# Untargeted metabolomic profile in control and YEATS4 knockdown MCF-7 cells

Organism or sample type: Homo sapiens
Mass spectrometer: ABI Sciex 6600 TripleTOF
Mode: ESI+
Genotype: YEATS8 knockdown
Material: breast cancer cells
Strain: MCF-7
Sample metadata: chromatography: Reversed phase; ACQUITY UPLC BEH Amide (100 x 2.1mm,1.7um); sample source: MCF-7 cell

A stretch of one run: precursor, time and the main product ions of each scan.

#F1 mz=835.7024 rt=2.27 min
M/Z | rel_int
----- | -----
62.999 | 5
104.090 | 5
112.069 | 5
184.076 | 100
185.087 | 15
553.050 | 10
729.528 | 10
833.542 | 10
833.675 | 25
835.706 | 76

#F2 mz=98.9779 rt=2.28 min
M/Z | rel_int
----- | -----
42.036 | 9
43.020 | 17
44.014 | 9
54.034 | 34
54.991 | 9
57.052 | 17
71.061 | 26
71.951 | 26
81.047 | 100
82.034 | 17

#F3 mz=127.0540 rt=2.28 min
M/Z | rel_int
----- | -----
40.039 | 33
42.035 | 33
43.032 | 67
45.045 | 33
54.035 | 67
68.026 | 100
81.051 | 67
85.052 | 100
109.078 | 100
110.027 | 67

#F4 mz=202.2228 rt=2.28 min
M/Z | rel_int
----- | -----
41.039 | 50
43.042 | 50
44.051 | 100
55.053 | 50
57.072 | 50
58.068 | 50
102.091 | 100
134.056 | 100
156.040 | 100
156.177 | 100

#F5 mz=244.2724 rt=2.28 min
M/Z | rel_int
----- | -----
43.054 | 51
44.049 | 18
55.059 | 18
57.071 | 18
62.059 | 27
81.071 | 36
83.087 | 45
95.084 | 27
130.071 | 100
244.272 | 45

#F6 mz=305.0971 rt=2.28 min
M/Z | rel_int
----- | -----
69.065 | 6
83.084 | 6
87.037 | 6
91.059 | 6
100.078 | 6
130.070 | 6
137.139 | 6
144.008 | 6
157.074 | 6
159.033 | 100

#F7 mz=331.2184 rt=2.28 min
M/Z | rel_int
----- | -----
81.071 | 9
95.087 | 8
97.013 | 21
137.043 | 10
210.191 | 100
251.158 | 25
268.181 | 70
286.193 | 33
314.192 | 15
331.217 | 9

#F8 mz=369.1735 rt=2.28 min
M/Z | rel_int
----- | -----
67.053 | 9
97.015 | 14
137.045 | 19
210.189 | 100
225.140 | 14
251.160 | 19
268.188 | 71
285.212 | 14
286.200 | 28
314.192 | 19

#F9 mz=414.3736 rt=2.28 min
M/Z | rel_int
----- | -----
55.054 | 3
57.036 | 3
60.082 | 10
71.089 | 3
85.030 | 100
136.063 | 13
144.106 | 6
279.110 | 6
337.213 | 6
355.298 | 13

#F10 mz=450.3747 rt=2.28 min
M/Z | rel_int
----- | -----
81.069 | 16
85.031 | 31
95.084 | 23
109.107 | 16
121.111 | 8
129.068 | 8
184.074 | 16
271.263 | 16
414.388 | 16
450.377 | 100

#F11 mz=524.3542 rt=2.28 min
M/Z | rel_int
----- | -----
58.982 | 3
60.080 | 3
86.100 | 6
124.998 | 3
127.074 | 3
184.078 | 100
185.084 | 6
274.103 | 6
411.381 | 6
450.362 | 6

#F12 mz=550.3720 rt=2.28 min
M/Z | rel_int
----- | -----
133.091 | 3
177.130 | 3
184.078 | 100
458.234 | 3
524.453 | 3
550.369 | 12

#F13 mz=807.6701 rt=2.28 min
M/Z | rel_int
----- | -----
48.994 | 6
124.999 | 6
137.131 | 3
184.078 | 100
185.081 | 8
211.978 | 3
265.816 | 6
550.629 | 6
666.558 | 6
807.675 | 47

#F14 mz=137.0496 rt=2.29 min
M/Z | rel_int
----- | -----
55.032 | 13
65.014 | 13
67.031 | 13
82.043 | 25
93.010 | 13
94.069 | 46
110.037 | 76
119.037 | 81
120.042 | 50
137.050 | 100

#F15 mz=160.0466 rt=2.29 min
M/Z | rel_int
----- | -----
42.038 | 33
44.048 | 33
69.034 | 67
72.046 | 67
86.010 | 67
94.042 | 67
114.040 | 100
118.064 | 67
130.068 | 67
131.074 | 100

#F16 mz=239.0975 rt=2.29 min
M/Z | rel_int
----- | -----
80.976 | 12
84.052 | 12
89.033 | 12
93.034 | 12
94.025 | 12
97.988 | 12
98.976 | 100
119.089 | 25
137.068 | 37
165.069 | 25

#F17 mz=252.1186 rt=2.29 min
M/Z | rel_int
----- | -----
73.028 | 3
99.047 | 3
117.057 | 3
136.066 | 100

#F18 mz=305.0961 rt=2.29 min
M/Z | rel_int
----- | -----
73.031 | 3
99.044 | 3
119.043 | 3
136.065 | 100
159.033 | 32

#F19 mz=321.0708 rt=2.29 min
M/Z | rel_int
----- | -----
47.045 | 50
56.966 | 50
76.016 | 50
112.050 | 50
123.015 | 50
149.031 | 50
154.075 | 50
159.031 | 100
175.006 | 50
177.896 | 50

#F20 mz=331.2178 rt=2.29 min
M/Z | rel_int
----- | -----
81.071 | 11
86.007 | 8
95.086 | 9
97.011 | 20
107.088 | 9
210.193 | 100
251.156 | 22
268.184 | 68
286.193 | 27
314.190 | 17

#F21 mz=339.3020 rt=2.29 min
M/Z | rel_int
----- | -----
69.073 | 53
81.072 | 38
83.085 | 51
95.087 | 36
97.104 | 29
109.106 | 21
210.193 | 100
251.153 | 26
268.184 | 55
286.193 | 26

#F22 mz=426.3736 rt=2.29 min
M/Z | rel_int
----- | -----
60.081 | 19
69.073 | 3
85.030 | 100
135.122 | 4
144.109 | 4
241.144 | 4
265.264 | 4
283.196 | 4
367.294 | 7
426.372 | 94

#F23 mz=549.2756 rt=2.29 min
M/Z | rel_int
----- | -----
73.092 | 9
85.037 | 9
184.080 | 17
210.986 | 44
321.224 | 17
457.215 | 100
472.355 | 44
475.230 | 17
493.237 | 44
549.281 | 86

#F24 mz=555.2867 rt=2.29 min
M/Z | rel_int
----- | -----
49.920 | 5
77.039 | 10
81.076 | 5
110.038 | 5
170.002 | 5
198.975 | 49
414.282 | 16
457.224 | 10
549.261 | 16
555.279 | 100

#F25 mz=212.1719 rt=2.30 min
M/Z | rel_int
----- | -----
45.040 | 50
48.072 | 50
81.048 | 50
82.055 | 100
89.068 | 50
93.063 | 50
94.077 | 50
96.057 | 50
108.088 | 50
119.063 | 100

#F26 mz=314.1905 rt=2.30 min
M/Z | rel_int
----- | -----
55.057 | 100
56.037 | 50
72.079 | 50
74.058 | 50
81.067 | 50
97.013 | 100
130.076 | 100
136.071 | 100
252.137 | 100
271.124 | 100

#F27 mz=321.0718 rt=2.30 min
M/Z | rel_int
----- | -----
60.049 | 100
67.907 | 50
74.061 | 50
86.101 | 50
95.892 | 50
102.074 | 50
112.062 | 50
149.023 | 100
282.286 | 100
300.307 | 100

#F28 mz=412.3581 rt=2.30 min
M/Z | rel_int
----- | -----
60.081 | 32
85.032 | 100
89.061 | 16
97.104 | 16
108.983 | 16
120.082 | 16
127.120 | 16
264.871 | 32
353.282 | 32
394.186 | 32

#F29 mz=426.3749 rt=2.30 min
M/Z | rel_int
----- | -----
60.082 | 14
71.090 | 2
85.031 | 100
144.108 | 5
163.152 | 2
241.148 | 3
247.251 | 3
265.269 | 3
367.297 | 10
426.375 | 91

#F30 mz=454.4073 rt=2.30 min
M/Z | rel_int
----- | -----
57.072 | 3
60.082 | 9
85.030 | 100
106.911 | 3
269.177 | 4
275.286 | 3
325.241 | 4
395.328 | 4
426.372 | 25
454.410 | 86

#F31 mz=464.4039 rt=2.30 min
M/Z | rel_int
----- | -----
60.080 | 12
86.102 | 6
125.004 | 12
137.022 | 6
166.073 | 6
184.076 | 42
243.138 | 6
407.202 | 12
454.401 | 46
464.401 | 100

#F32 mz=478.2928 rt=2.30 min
M/Z | rel_int
----- | -----
60.083 | 25
120.084 | 25
125.003 | 25
166.069 | 25
210.191 | 50
268.186 | 50
285.203 | 50
314.187 | 50
464.404 | 75
478.299 | 100

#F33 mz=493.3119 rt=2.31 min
M/Z | rel_int
----- | -----
109.075 | 20
149.143 | 14
155.020 | 27
247.247 | 14
265.262 | 14
303.070 | 14
329.158 | 14
339.297 | 100
375.185 | 14
475.295 | 20

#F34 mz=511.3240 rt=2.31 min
M/Z | rel_int
----- | -----
57.071 | 5
67.056 | 2
69.077 | 2
80.029 | 5
95.087 | 5
155.016 | 5
338.262 | 5
339.302 | 100
340.322 | 5
475.307 | 5

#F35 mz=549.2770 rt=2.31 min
M/Z | rel_int
----- | -----
107.097 | 22
155.027 | 11
184.076 | 32
185.083 | 11
192.960 | 11
210.993 | 32
339.302 | 84
457.221 | 54
493.256 | 22
549.285 | 100

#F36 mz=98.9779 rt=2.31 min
M/Z | rel_int
----- | -----
40.962 | 20
42.036 | 60
43.018 | 40
54.039 | 80
55.020 | 60
71.067 | 40
71.955 | 40
81.047 | 100
82.032 | 40
98.977 | 40

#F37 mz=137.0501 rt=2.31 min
M/Z | rel_int
----- | -----
53.040 | 13
55.029 | 27
81.051 | 13
82.041 | 55
93.028 | 20
94.065 | 39
110.036 | 82
119.039 | 100
120.037 | 82
137.050 | 86

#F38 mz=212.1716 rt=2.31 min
M/Z | rel_int
----- | -----
45.034 | 100
62.929 | 50
69.070 | 75
79.052 | 50
91.059 | 50
94.066 | 50
99.058 | 50
103.961 | 50
119.066 | 50
131.970 | 75

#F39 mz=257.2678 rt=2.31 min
M/Z | rel_int
----- | -----
41.027 | 10
43.054 | 10
57.073 | 19
62.059 | 19
71.087 | 19
98.977 | 19
137.101 | 19
212.242 | 19
230.255 | 56
257.268 | 100

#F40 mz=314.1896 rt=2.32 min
M/Z | rel_int
----- | -----
57.070 | 33
69.056 | 33
70.067 | 33
71.071 | 33
81.070 | 33
136.065 | 100
189.098 | 67
257.273 | 67
268.181 | 100
271.084 | 67

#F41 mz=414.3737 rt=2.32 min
M/Z | rel_int
----- | -----
60.083 | 10
85.030 | 74
96.925 | 3
99.120 | 3
123.123 | 3
144.108 | 3
233.813 | 7
279.107 | 7
355.298 | 20
414.377 | 100

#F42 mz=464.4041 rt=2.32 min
M/Z | rel_int
----- | -----
60.080 | 8
85.028 | 8
86.097 | 13
125.003 | 17
184.076 | 13
187.113 | 8
341.033 | 8
343.040 | 8
414.377 | 13
464.404 | 100

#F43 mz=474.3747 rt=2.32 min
M/Z | rel_int
----- | -----
60.081 | 18
67.055 | 9
81.074 | 18
85.031 | 37
93.068 | 18
144.106 | 18
184.084 | 18
361.131 | 37
464.410 | 27
474.379 | 100

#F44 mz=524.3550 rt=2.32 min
M/Z | rel_int
----- | -----
184.078 | 100
411.384 | 4
474.373 | 6
524.354 | 13

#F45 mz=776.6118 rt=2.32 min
M/Z | rel_int
----- | -----
86.100 | 2
125.001 | 2
184.076 | 49
186.900 | 3
339.302 | 3
635.564 | 3
756.607 | 3
758.591 | 5
774.584 | 10
776.611 | 100

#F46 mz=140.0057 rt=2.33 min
M/Z | rel_int
----- | -----
42.022 | 10
54.989 | 40
56.967 | 20
67.032 | 30
68.020 | 20
71.954 | 40
94.044 | 49
95.061 | 20
98.076 | 20
98.978 | 100

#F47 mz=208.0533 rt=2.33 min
M/Z | rel_int
----- | -----
56.051 | 36
58.996 | 15
61.013 | 100
68.050 | 11
73.014 | 11
86.993 | 11
88.023 | 15
114.043 | 15
178.127 | 11
193.149 | 34

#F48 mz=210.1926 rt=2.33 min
M/Z | rel_int
----- | -----
44.048 | 67
56.050 | 67
56.965 | 67
59.051 | 100
70.066 | 100
88.079 | 67
114.041 | 67
150.056 | 100
208.175 | 100
210.193 | 67

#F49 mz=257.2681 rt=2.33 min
M/Z | rel_int
----- | -----
41.037 | 50
57.070 | 50
69.916 | 50
71.059 | 50
88.048 | 50
89.069 | 50
110.061 | 50
114.016 | 50
138.059 | 100
240.110 | 100

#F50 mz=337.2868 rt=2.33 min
M/Z | rel_int
----- | -----
42.023 | 17
55.056 | 17
69.070 | 34
78.987 | 17
81.072 | 17
83.053 | 17
95.088 | 34
97.032 | 17
154.090 | 51
182.087 | 100

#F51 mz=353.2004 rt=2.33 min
M/Z | rel_int
----- | -----
162.134 | 2
171.080 | 2
249.206 | 2
253.243 | 2
275.219 | 100
353.198 | 5

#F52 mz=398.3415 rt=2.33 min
M/Z | rel_int
----- | -----
60.082 | 22
85.031 | 100
219.227 | 11
237.225 | 11
241.148 | 11
275.221 | 36
295.200 | 11
319.109 | 11
339.263 | 11
398.343 | 47

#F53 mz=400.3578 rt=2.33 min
M/Z | rel_int
----- | -----
57.070 | 2
60.080 | 8
85.030 | 100
144.106 | 4
239.245 | 4
341.290 | 13
398.343 | 2
400.357 | 49

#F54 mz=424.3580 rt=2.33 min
M/Z | rel_int
----- | -----
60.080 | 53
69.072 | 21
81.071 | 21
85.031 | 98
144.108 | 21
157.054 | 21
239.240 | 21
341.288 | 43
400.354 | 100
424.360 | 53

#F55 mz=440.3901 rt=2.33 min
M/Z | rel_int
----- | -----
60.085 | 14
71.084 | 7
85.032 | 55
97.104 | 7
136.071 | 7
151.053 | 7
191.817 | 7
200.764 | 7
381.307 | 14
440.388 | 100

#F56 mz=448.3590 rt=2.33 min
M/Z | rel_int
----- | -----
60.081 | 27
71.086 | 7
79.055 | 7
81.070 | 10
85.028 | 55
95.087 | 13
107.095 | 7
144.104 | 13
171.120 | 10
448.364 | 100

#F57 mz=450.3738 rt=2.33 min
M/Z | rel_int
----- | -----
60.083 | 10
67.056 | 10
81.070 | 19
85.031 | 36
93.072 | 10
95.087 | 15
109.106 | 10
307.204 | 10
448.358 | 19
450.377 | 100

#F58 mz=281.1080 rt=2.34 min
M/Z | rel_int
----- | -----
57.071 | 12
88.022 | 12
102.068 | 12
107.053 | 12
136.066 | 100
148.067 | 24
149.026 | 12
150.033 | 18
151.035 | 12
236.086 | 24

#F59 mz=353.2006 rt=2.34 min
M/Z | rel_int
----- | -----
249.202 | 3
275.219 | 100
353.203 | 5

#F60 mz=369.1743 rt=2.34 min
M/Z | rel_int
----- | -----
57.073 | 15
75.021 | 15
83.048 | 29
100.078 | 100
275.214 | 82
279.182 | 73
291.193 | 44
310.293 | 86
323.181 | 29
324.337 | 44

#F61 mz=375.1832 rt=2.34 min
M/Z | rel_int
----- | -----
148.971 | 100
243.094 | 100
249.206 | 80
275.214 | 60
279.180 | 40
285.112 | 40
297.195 | 40
310.281 | 40
311.190 | 40
357.139 | 60

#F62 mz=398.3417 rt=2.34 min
M/Z | rel_int
----- | -----
57.034 | 5
60.081 | 12
85.031 | 100
97.101 | 7
125.095 | 5
144.108 | 5
219.218 | 5
237.229 | 5
339.271 | 12
398.343 | 35

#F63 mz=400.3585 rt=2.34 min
M/Z | rel_int
----- | -----
60.083 | 7
85.030 | 100
144.106 | 6
239.247 | 3
341.277 | 8
400.357 | 33

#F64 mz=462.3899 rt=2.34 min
M/Z | rel_int
----- | -----
60.082 | 17
73.048 | 11
85.028 | 22
86.098 | 22
144.104 | 17
184.076 | 71
341.033 | 17
369.311 | 17
428.394 | 86
462.383 | 100

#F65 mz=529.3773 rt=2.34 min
M/Z | rel_int
----- | -----
81.047 | 2
122.074 | 100
152.040 | 2
184.088 | 4
195.003 | 4
198.981 | 4
388.259 | 4
408.303 | 15
522.325 | 4
529.383 | 4

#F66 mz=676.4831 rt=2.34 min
M/Z | rel_int
----- | -----
59.052 | 2
60.947 | 2
86.104 | 2
89.065 | 2
122.077 | 6
184.078 | 100
408.317 | 6
529.360 | 4
535.496 | 6
676.483 | 91

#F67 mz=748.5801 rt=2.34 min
M/Z | rel_int
----- | -----
86.101 | 2
184.080 | 100
185.081 | 2
476.325 | 2
494.362 | 2
522.367 | 2
571.500 | 3
676.479 | 13
730.587 | 18
748.584 | 97

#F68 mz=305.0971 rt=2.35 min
M/Z | rel_int
----- | -----
76.042 | 15
86.100 | 15
94.017 | 15
132.112 | 30
136.045 | 15
144.069 | 15
146.039 | 15
159.037 | 100
162.205 | 15
173.054 | 30

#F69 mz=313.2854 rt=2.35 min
M/Z | rel_int
----- | -----
57.072 | 75
71.090 | 100
86.100 | 50
91.056 | 50
95.088 | 50
120.085 | 50
122.077 | 50
133.110 | 50
136.061 | 50
159.033 | 50

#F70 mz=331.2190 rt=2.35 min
M/Z | rel_int
----- | -----
95.087 | 8
97.013 | 18
137.045 | 9
210.193 | 100
225.138 | 7
251.153 | 21
268.183 | 86
286.195 | 27
314.187 | 17
331.219 | 8

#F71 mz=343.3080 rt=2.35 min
M/Z | rel_int
----- | -----
151.061 | 9
210.193 | 100
225.136 | 17
240.241 | 59
251.162 | 23
252.206 | 9
268.181 | 93
286.198 | 25
314.197 | 14
331.214 | 11

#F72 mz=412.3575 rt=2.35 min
M/Z | rel_int
----- | -----
60.083 | 28
85.031 | 100
97.108 | 28
111.085 | 28
121.110 | 28
240.243 | 70
251.245 | 28
269.255 | 28
353.287 | 28
412.362 | 89

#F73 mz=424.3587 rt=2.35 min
M/Z | rel_int
----- | -----
57.037 | 12
60.084 | 12
69.074 | 6
83.089 | 12
85.031 | 100
109.013 | 6
111.122 | 12
123.087 | 6
275.216 | 12
412.365 | 12

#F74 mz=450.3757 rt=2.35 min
M/Z | rel_int
----- | -----
45.059 | 7
60.086 | 15
67.057 | 7
81.071 | 15
83.083 | 7
85.030 | 57
109.106 | 15
278.255 | 15
424.363 | 15
450.377 | 100

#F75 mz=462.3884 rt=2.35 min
M/Z | rel_int
----- | -----
60.080 | 5
73.045 | 5
86.098 | 8
124.999 | 15
184.076 | 21
341.043 | 14
377.185 | 5
401.355 | 8
450.389 | 8
462.383 | 100

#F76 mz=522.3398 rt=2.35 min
M/Z | rel_int
----- | -----
42.937 | 3
86.103 | 3
87.941 | 3
104.142 | 3
145.083 | 3
184.080 | 100
339.273 | 5
462.401 | 11
471.039 | 5
522.338 | 11

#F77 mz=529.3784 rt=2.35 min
M/Z | rel_int
----- | -----
80.052 | 2
122.074 | 100
126.040 | 2
184.082 | 2
408.306 | 20
529.376 | 8

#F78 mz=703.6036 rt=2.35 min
M/Z | rel_int
----- | -----
86.101 | 3
104.110 | 3
122.075 | 7
125.006 | 3
184.078 | 100
185.086 | 7
408.311 | 7
529.399 | 7
696.387 | 7
703.608 | 33

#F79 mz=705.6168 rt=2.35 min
M/Z | rel_int
----- | -----
184.082 | 100
185.079 | 7
703.522 | 2

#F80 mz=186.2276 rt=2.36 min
M/Z | rel_int
----- | -----
43.056 | 100
57.074 | 100
69.034 | 50
70.071 | 50
71.087 | 100
81.074 | 50
85.000 | 50
96.046 | 100
98.060 | 50
116.883 | 50

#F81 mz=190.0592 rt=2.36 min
M/Z | rel_int
----- | -----
43.021 | 40
44.050 | 40
58.067 | 60
58.998 | 80
86.064 | 40
86.990 | 60
98.062 | 100
118.068 | 40
130.070 | 60
144.074 | 60

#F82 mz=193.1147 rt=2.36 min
M/Z | rel_int
----- | -----
42.037 | 13
59.052 | 19
80.049 | 13
81.047 | 35
110.075 | 19
110.977 | 13
119.077 | 13
122.075 | 100
136.117 | 13
175.105 | 32

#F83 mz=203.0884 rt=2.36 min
M/Z | rel_int
----- | -----
44.050 | 14
74.025 | 3
77.039 | 4
103.055 | 4
104.054 | 11
115.060 | 4
130.068 | 87
132.047 | 100
157.081 | 20
158.062 | 14

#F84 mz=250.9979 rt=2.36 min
M/Z | rel_int
----- | -----
42.034 | 11
53.948 | 6
59.052 | 11
87.045 | 6
130.071 | 22
132.050 | 17
147.056 | 17
178.068 | 11
196.972 | 30
223.984 | 100

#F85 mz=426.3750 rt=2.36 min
M/Z | rel_int
----- | -----
60.081 | 13
85.030 | 100
144.108 | 3
247.253 | 2
255.167 | 3
265.264 | 3
367.294 | 8
426.375 | 75

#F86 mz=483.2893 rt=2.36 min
M/Z | rel_int
----- | -----
60.082 | 7
85.030 | 38
135.124 | 4
265.264 | 4
297.202 | 4
311.272 | 62
367.305 | 9
426.375 | 100
440.314 | 4
483.287 | 7

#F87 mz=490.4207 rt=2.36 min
M/Z | rel_int
----- | -----
41.924 | 6
78.008 | 6
86.100 | 11
125.006 | 22
139.856 | 6
184.088 | 11
219.077 | 6
311.267 | 17
334.686 | 6
490.426 | 100

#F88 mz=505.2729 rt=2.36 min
M/Z | rel_int
----- | -----
42.010 | 5
59.051 | 5
71.085 | 5
141.132 | 5
177.003 | 5
195.009 | 100
223.013 | 5
311.267 | 49
490.429 | 23
505.279 | 18

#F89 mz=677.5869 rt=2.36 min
M/Z | rel_int
----- | -----
86.100 | 4
184.082 | 100
185.086 | 4
195.005 | 4
311.274 | 4
364.340 | 4
677.583 | 11

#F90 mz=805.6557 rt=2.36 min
M/Z | rel_int
----- | -----
147.852 | 2
173.128 | 2
184.080 | 100
185.086 | 7
185.207 | 2
677.480 | 7
677.594 | 7
722.567 | 5
787.643 | 5
805.663 | 47

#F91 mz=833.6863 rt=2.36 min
M/Z | rel_int
----- | -----
125.009 | 3
184.080 | 100
355.078 | 3
356.071 | 3
805.671 | 14
815.666 | 5
833.694 | 54

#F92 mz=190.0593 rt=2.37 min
M/Z | rel_int
----- | -----
58.069 | 20
58.999 | 100
67.056 | 20
70.069 | 20
76.021 | 40
86.064 | 80
86.993 | 60
98.060 | 80
145.079 | 40
147.067 | 40

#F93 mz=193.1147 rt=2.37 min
M/Z | rel_int
----- | -----
42.036 | 11
54.035 | 7
59.049 | 7
67.043 | 7
81.045 | 37
107.062 | 11
110.077 | 11
122.075 | 100
175.105 | 29
193.116 | 18

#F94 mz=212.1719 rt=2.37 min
M/Z | rel_int
----- | -----
41.061 | 33
45.034 | 67
57.068 | 33
62.928 | 67
94.070 | 67
103.954 | 67
111.083 | 67
119.063 | 67
122.071 | 100
125.070 | 67

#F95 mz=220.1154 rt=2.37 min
M/Z | rel_int
----- | -----
56.050 | 15
58.996 | 8
100.042 | 23
114.040 | 15
130.070 | 30
145.078 | 38
157.079 | 100
159.099 | 15
185.082 | 38
203.094 | 23

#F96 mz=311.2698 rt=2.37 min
M/Z | rel_int
----- | -----
41.040 | 33
55.055 | 67
57.077 | 33
67.059 | 67
83.090 | 100
149.100 | 67
163.064 | 67
180.073 | 67
223.992 | 67
294.061 | 100

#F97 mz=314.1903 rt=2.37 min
M/Z | rel_int
----- | -----
52.955 | 50
55.056 | 100
81.067 | 50
91.056 | 50
130.067 | 100
136.060 | 100
268.186 | 100
278.291 | 100
296.309 | 100
314.195 | 100

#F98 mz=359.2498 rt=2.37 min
M/Z | rel_int
----- | -----
76.022 | 11
111.030 | 11
238.224 | 100
253.169 | 11
269.112 | 11
271.098 | 11
279.187 | 29
296.207 | 33
314.224 | 15
342.223 | 18

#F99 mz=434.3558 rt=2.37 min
M/Z | rel_int
----- | -----
67.055 | 10
71.090 | 10
86.098 | 31
125.004 | 36
151.106 | 10
184.080 | 24
238.235 | 10
296.215 | 10
359.136 | 10
434.354 | 100

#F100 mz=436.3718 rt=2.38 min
M/Z | rel_int
----- | -----
46.039 | 3
54.010 | 3
60.083 | 6
71.074 | 6
86.098 | 30
125.006 | 23
184.078 | 24
210.093 | 6
434.354 | 14
436.375 | 100

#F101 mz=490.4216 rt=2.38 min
M/Z | rel_int
----- | -----
60.080 | 11
86.098 | 11
89.063 | 4
99.086 | 4
125.002 | 14
133.096 | 4
133.968 | 4
184.080 | 7
436.372 | 42
490.423 | 100

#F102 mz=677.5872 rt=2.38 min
M/Z | rel_int
----- | -----
155.011 | 3
184.078 | 100
185.082 | 5
490.413 | 11
677.590 | 11

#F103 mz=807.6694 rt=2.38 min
M/Z | rel_int
----- | -----
86.100 | 2
184.080 | 100
185.088 | 4
186.078 | 2
273.928 | 2
446.140 | 2
535.339 | 2
575.539 | 4
624.558 | 2
677.597 | 4

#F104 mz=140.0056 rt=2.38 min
M/Z | rel_int
----- | -----
54.035 | 10
54.987 | 20
56.967 | 20
58.036 | 10
67.032 | 10
71.956 | 30
79.040 | 20
81.048 | 20
94.046 | 20
98.977 | 100

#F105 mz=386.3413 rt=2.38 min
M/Z | rel_int
----- | -----
54.984 | 4
59.956 | 4
69.057 | 4
71.955 | 8
81.045 | 4
85.031 | 100
136.066 | 11
314.192 | 8
327.264 | 11
386.342 | 37

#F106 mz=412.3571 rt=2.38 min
M/Z | rel_int
----- | -----
43.004 | 6
60.081 | 18
85.028 | 100
88.046 | 6
144.106 | 18
251.247 | 12
268.177 | 12
353.287 | 18
377.346 | 12
386.351 | 12

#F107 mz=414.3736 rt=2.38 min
M/Z | rel_int
----- | -----
60.081 | 12
85.031 | 100
136.061 | 3
144.108 | 5
153.164 | 3
355.297 | 11
371.250 | 3
412.362 | 5
414.377 | 67

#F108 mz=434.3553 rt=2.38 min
M/Z | rel_int
----- | -----
60.082 | 4
83.088 | 4
85.034 | 4
86.098 | 25
109.101 | 4
125.007 | 12
166.067 | 4
184.080 | 33
414.359 | 15
434.360 | 100

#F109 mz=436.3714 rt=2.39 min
M/Z | rel_int
----- | -----
44.047 | 1
60.080 | 6
66.063 | 1
71.074 | 3
86.098 | 18
104.058 | 3
125.004 | 19
184.084 | 14
434.354 | 9
436.375 | 100

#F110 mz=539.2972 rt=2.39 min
M/Z | rel_int
----- | -----
86.098 | 20
155.014 | 30
184.078 | 30
197.136 | 20
281.050 | 30
282.069 | 30
367.329 | 30
385.291 | 39
418.049 | 30
436.372 | 100

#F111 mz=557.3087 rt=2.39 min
M/Z | rel_int
----- | -----
67.055 | 40
98.987 | 60
122.074 | 60
129.062 | 40
155.014 | 60
247.063 | 40
311.250 | 80
367.332 | 40
385.296 | 100
557.307 | 40

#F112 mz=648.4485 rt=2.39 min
M/Z | rel_int
----- | -----
184.078 | 100
293.242 | 3
472.406 | 9
648.450 | 63

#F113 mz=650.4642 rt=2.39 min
M/Z | rel_int
----- | -----
86.097 | 4
119.974 | 4
125.002 | 4
184.082 | 100
185.077 | 4
648.458 | 12
650.463 | 84

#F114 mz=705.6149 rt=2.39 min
M/Z | rel_int
----- | -----
86.097 | 2
184.080 | 100
185.082 | 8
650.478 | 6

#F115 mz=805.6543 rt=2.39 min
M/Z | rel_int
----- | -----
86.098 | 3
125.006 | 3
184.074 | 100
185.080 | 5
185.226 | 3
222.242 | 3
295.287 | 3
705.551 | 24
746.528 | 5
805.663 | 37

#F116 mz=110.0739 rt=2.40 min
M/Z | rel_int
----- | -----
42.037 | 20
43.970 | 17
50.049 | 17
53.963 | 17
56.054 | 20
56.909 | 17
81.048 | 60
82.055 | 20
83.062 | 100
93.049 | 40

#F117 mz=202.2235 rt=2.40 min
M/Z | rel_int
----- | -----
44.051 | 100
58.065 | 50
68.052 | 50
71.098 | 50
80.046 | 50
82.984 | 50
84.050 | 100
86.994 | 50
99.054 | 50
107.084 | 50

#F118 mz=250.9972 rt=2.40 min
M/Z | rel_int
----- | -----
42.035 | 6
59.049 | 6
67.039 | 6
83.979 | 12
88.039 | 12
136.073 | 12
137.050 | 19
147.062 | 19
196.971 | 42
223.984 | 100
